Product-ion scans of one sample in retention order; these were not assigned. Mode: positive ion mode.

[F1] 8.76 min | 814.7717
278.2441[42] 304.2612[100] 533.3527[4] 533.4626[18] 547.2489[11] 547.2695[22] 607.2731[12] 607.3093[5]

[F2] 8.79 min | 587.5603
283.2802[4] 304.2620[43] 305.2655[100] 306.2667[54]

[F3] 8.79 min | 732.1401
282.2781[46] 339.1954[22] 339.2107[90] 379.2337[23] 450.8687[100] 450.8864[25] 591.5172[86] 619.4805[10] 697.4005[21] 697.4426[68]

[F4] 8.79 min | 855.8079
293.2656[9] 293.7575[3] 395.3928[23] 433.8969[62] 434.4031[26] 574.5359[100] 575.0380[48] 575.4588[3]

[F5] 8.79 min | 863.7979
293.2635[14] 301.2536[67] 433.8963[28] 434.3918[21] 441.8827[100] 442.3904[42] 574.5339[16] 574.5435[13] 582.5180[83] 583.0229[29]

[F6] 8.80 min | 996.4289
212.1953[6] 247.2419[14] 265.2549[17] 282.2812[60] 433.8937[12] 442.8984[6] 563.5520[7] 574.5377[100] 575.0333[42] 575.0538[27]

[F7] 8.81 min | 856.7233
377.3827[21] 395.3869[100] 413.3955[40] 434.3997[29] 434.8999[31] 574.5379[33] 575.0328[54] 575.0559[23] 575.4551[33] 575.5349[91]

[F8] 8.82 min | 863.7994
301.2521[44] 301.7557[22] 340.3965[76] 441.8865[100] 442.3876[15] 442.3983[10] 582.4969[9] 582.5234[55] 583.0038[18] 583.0228[12]

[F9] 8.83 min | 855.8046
293.2619[13] 302.2722[3] 304.2644[7] 311.2754[4] 433.8995[49] 434.3964[15] 442.9044[14] 443.4094[5] 574.5325[100] 575.0328[60]

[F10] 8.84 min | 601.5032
121.1012[5] 320.2379[100] 583.4919[21]

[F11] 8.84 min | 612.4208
133.0638[20] 145.0686[6] 247.2433[15] 254.9948[7] 265.2498[20] 282.2815[100] 313.2777[18] 331.1656[9] 331.1759[8] 594.4534[10]

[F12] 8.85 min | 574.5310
265.2488[14] 293.2596[99] 293.2711[20] 293.7669[25] 304.2400[15] 433.9015[100] 434.3996[45] 538.4434[30] 556.4337[21] 556.4584[96]

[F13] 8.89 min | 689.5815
81.0195[14] 221.1742[81] 222.1816[9] 248.1588[11] 250.1782[100] 266.1749[38] 362.3000[26] 406.2939[22] 408.3056[92] 689.5756[9]

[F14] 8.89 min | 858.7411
97.1015[5] 111.1165[4] 125.1321[4] 137.1333[3] 361.3839[13] 379.3929[79] 397.4033[19] 415.4151[100] 577.4632[32]

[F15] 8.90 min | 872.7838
282.2799[40] 338.1974[29] 339.2059[51] 377.3178[14] 450.3753[18] 450.8755[59] 451.3755[29] 591.0114[15] 591.5081[100] 592.0115[37]

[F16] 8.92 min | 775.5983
254.1569[8] 282.2802[4] 322.2129[4] 432.3274[8] 450.3435[5] 458.2987[6] 476.3113[18] 494.3249[100] 494.3593[3] 775.5951[13]

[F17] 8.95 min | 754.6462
282.2766[14] 381.3919[8] 417.2352[13] 437.3612[20] 455.3690[100] 455.4091[7] 473.2699[13] 473.3500[7] 473.3946[5] 645.6411[8]

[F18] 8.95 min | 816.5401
121.0702[37] 145.0593[60] 163.0784[100] 282.2858[64] 289.1392[16] 325.1453[34] 457.3633[20] 535.3007[44] 798.5551[94] 816.5346[41]

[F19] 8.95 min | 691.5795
350.2585[99] 391.2918[40] 409.2950[100] 409.3341[41] 410.3130[55] 410.3222[34] 455.3875[29] 631.5197[45] 637.5897[65] 655.5966[49]

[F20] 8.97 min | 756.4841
163.0743[15] 247.2434[12] 265.2499[12] 282.2789[100] 325.1469[9] 418.2385[9] 456.3726[12] 475.3161[22] 721.4958[10] 756.4876[35]

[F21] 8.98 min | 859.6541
181.1582[30] 251.2019[94] 269.2113[100] 287.2234[34] 379.3866[22] 555.4225[20] 805.6154[35] 823.6139[31] 841.6325[41] 859.6545[43]

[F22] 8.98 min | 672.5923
117.0693[20] 149.0260[14] 167.0327[7] 183.1210[9] 247.2374[11] 282.2807[21] 355.2996[100] 373.3105[16] 391.2164[10] 391.2918[11]

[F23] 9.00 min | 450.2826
105.0705[31] 107.0493[66] 133.0648[100] 147.0816[45] 163.0747[30] 165.0934[30] 181.0838[64] 223.1342[21] 391.2165[18] 433.2645[19]

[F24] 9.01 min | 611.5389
109.1001[4] 245.2245[8] 261.2216[6] 263.2352[7] 282.2673[8] 298.2746[11] 304.2538[6] 330.2777[100] 439.3672[4]

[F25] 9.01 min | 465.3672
80.0514[100] 91.0522[4] 133.0683[6] 147.0801[5] 187.1536[4]

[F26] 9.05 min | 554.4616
89.0626[25] 109.1025[14] 133.0876[23] 177.1110[17] 270.2897[26] 271.2767[23] 299.2944[12] 519.4400[20] 537.4403[93] 554.4543[100]

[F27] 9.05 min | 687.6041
105.0699[11] 370.3070[26] 384.3224[29] 401.3564[13] 651.5715[100] 651.6094[23] 652.5756[15] 669.5906[14] 671.3177[11] 687.6016[43]

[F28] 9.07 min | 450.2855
105.0711[23] 107.0490[42] 133.0655[100] 135.0795[36] 147.0797[89] 163.0742[36] 165.0940[33] 181.0835[70] 283.2708[27] 391.2087[28]

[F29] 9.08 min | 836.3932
287.2031[3] 293.0156[5] 335.2213[4] 447.1164[8] 497.3295[4] 559.2058[47] 565.3759[3] 769.3297[38] 787.3372[65] 836.3907[100]

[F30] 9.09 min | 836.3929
293.0125[4] 335.2220[5] 447.1175[6] 557.2012[3] 559.2029[48] 751.3115[3] 769.3228[31] 787.3426[53] 787.3890[5] 836.3961[100]

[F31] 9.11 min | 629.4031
223.0645[10] 266.9962[15] 267.9978[10] 281.0493[9] 282.0529[8] 355.0709[19] 356.0691[31] 371.0945[21] 372.1006[15] 629.3986[100]

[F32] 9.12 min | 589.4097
109.0980[4] 117.0379[5] 145.0277[22] 177.0533[100] 247.2474[4] 271.2099[4] 282.2789[10] 409.3456[97] 427.3639[4] 589.4050[82]

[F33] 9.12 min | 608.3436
145.0288[2] 151.1132[3] 177.0547[11] 178.0594[3] 223.2050[4] 230.0323[4] 361.2984[2] 590.3298[2] 590.4093[14] 608.3434[100]

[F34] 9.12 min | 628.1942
73.0478[11] 207.0321[12] 223.0635[29] 266.9985[35] 281.0501[33] 341.0208[23] 355.0706[100] 371.1005[67] 429.0887[16] 445.1145[17]

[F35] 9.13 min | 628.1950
73.0490[9] 207.0318[12] 223.0647[28] 266.9991[33] 281.0513[35] 341.0230[15] 355.0712[100] 371.1027[67] 429.0901[17] 445.1203[20]

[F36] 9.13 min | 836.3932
557.2089[6] 559.2039[45] 647.4908[6] 769.3388[12] 783.5953[6] 787.3291[49] 787.3729[15] 801.5356[15] 834.5438[7] 836.3843[100]

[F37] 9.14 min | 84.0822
41.0427[25] 42.0371[100] 43.0558[12] 54.0106[3] 57.9379[6]

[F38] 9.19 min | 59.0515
42.0124[13] 43.0203[100] 59.0495[9]

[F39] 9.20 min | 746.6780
384.3257[29] 401.3537[27] 665.5977[100] 683.6058[21] 701.6179[52] 739.5871[3] 746.6765[5]

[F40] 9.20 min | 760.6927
384.3263[36] 401.3522[31] 665.5974[100] 683.6097[22] 701.6179[53] 760.6869[7]

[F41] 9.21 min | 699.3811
381.3988[30] 382.3878[41] 383.3840[23] 384.3249[36] 399.3393[29] 647.6177[28] 647.6533[25] 663.5877[100] 681.6065[34] 699.3909[39]

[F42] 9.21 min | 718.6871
355.3001[8] 367.2997[4] 384.3250[42] 385.3289[9] 401.3514[43] 665.5938[100] 666.6030[8] 683.6052[28] 701.6147[36]

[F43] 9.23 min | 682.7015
100.1125[5] 364.3571[7] 365.3611[8] 381.3835[19] 382.3870[30] 646.6297[100] 664.6420[29]

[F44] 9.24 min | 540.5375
80.0493[4] 102.0923[3] 256.2617[100] 274.2629[5] 283.2453[4] 283.2636[10] 284.2951[12] 302.3039[4] 311.2921[95]

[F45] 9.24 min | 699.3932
219.1070[7] 311.3029[15] 382.3091[23] 384.3258[69] 399.3363[17] 401.3561[10] 663.5346[9] 663.5755[100] 681.4748[9] 681.5776[95]

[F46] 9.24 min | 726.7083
100.1124[3] 364.3574[8] 381.3820[23] 645.6268[100] 663.6357[27] 681.6453[80]

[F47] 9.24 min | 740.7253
364.3565[8] 381.3851[32] 645.6264[100] 663.6371[29] 681.6508[72] 726.6043[5]

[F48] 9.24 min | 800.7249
364.3539[8] 381.3906[9] 384.3247[21] 401.3537[28] 645.6373[17] 665.5914[100] 683.5944[19] 683.6258[11] 701.6216[69] 800.7180[16]

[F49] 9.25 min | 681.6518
100.1118[8] 364.3555[18] 381.3812[40] 645.6224[100] 646.6349[6] 663.6340[32] 681.6436[30]

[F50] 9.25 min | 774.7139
74.0987[20] 384.3237[21] 401.3452[16] 665.5928[49] 683.6074[10] 683.6326[6] 701.6163[75] 739.5814[3] 756.5615[5] 774.7089[100]

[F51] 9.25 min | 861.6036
212.1637[6] 240.1576[23] 321.2488[11] 339.2615[5] 598.4332[64] 679.5302[44] 697.5092[6] 715.5452[100] 843.5962[6] 861.6111[36]

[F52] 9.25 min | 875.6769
195.0364[15] 364.3601[5] 381.3783[20] 598.4603[6] 645.6301[98] 663.6430[27] 663.6661[5] 681.6522[100] 822.5384[4] 857.6495[4]

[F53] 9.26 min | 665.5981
105.0686[8] 117.0713[6] 131.0878[9] 145.1014[7] 355.3005[18] 383.3900[6] 384.3242[100] 401.3489[51] 647.6303[22] 665.5931[97]

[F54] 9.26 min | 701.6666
105.0695[6] 131.0849[6] 355.2961[17] 367.2965[7] 384.3213[68] 385.3252[6] 401.3485[69] 665.5899[100] 666.6044[11] 683.6016[31]

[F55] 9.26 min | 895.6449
116.9668[9] 195.0348[100] 381.3977[5] 384.3260[10] 401.3546[11] 521.3942[4] 665.5923[62] 683.6068[22] 701.6153[55] 701.6554[8]

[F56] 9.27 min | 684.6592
382.3859[14] 383.3905[14] 384.3274[9] 384.3911[9] 385.3283[12] 402.3563[10] 646.6307[11] 648.6349[100] 666.6111[72] 684.6531[63]

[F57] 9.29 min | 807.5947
88.0768[3] 102.0929[4] 284.2949[100] 478.3683[7] 498.3269[11] 577.4284[5] 694.5130[8] 772.6142[4] 789.5804[8] 790.5848[5]

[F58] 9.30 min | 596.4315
275.2767[3] 284.2955[100] 285.2997[21] 286.3028[23] 287.3062[8] 310.3121[9] 311.3146[9] 312.3177[12] 313.3178[6]

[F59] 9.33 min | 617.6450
95.0810[9] 284.2921[8] 293.2893[13] 308.2972[11] 310.2997[16] 332.2880[51] 333.2964[100] 334.3039[86] 581.4802[11] 599.4926[15]

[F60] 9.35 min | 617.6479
109.0994[11] 282.2755[23] 282.2928[11] 306.2798[22] 307.3095[30] 310.3153[30] 332.2908[17] 333.2917[100] 333.3063[81] 334.2995[35]

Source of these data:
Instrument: TripleTOF 5600
Study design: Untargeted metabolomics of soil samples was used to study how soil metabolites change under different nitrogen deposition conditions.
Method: positive mode, TripleTOF 5600
Run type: pooled QC
Study: Nitrogen deposition soil samples
Tags: untargeted soil metabolomics
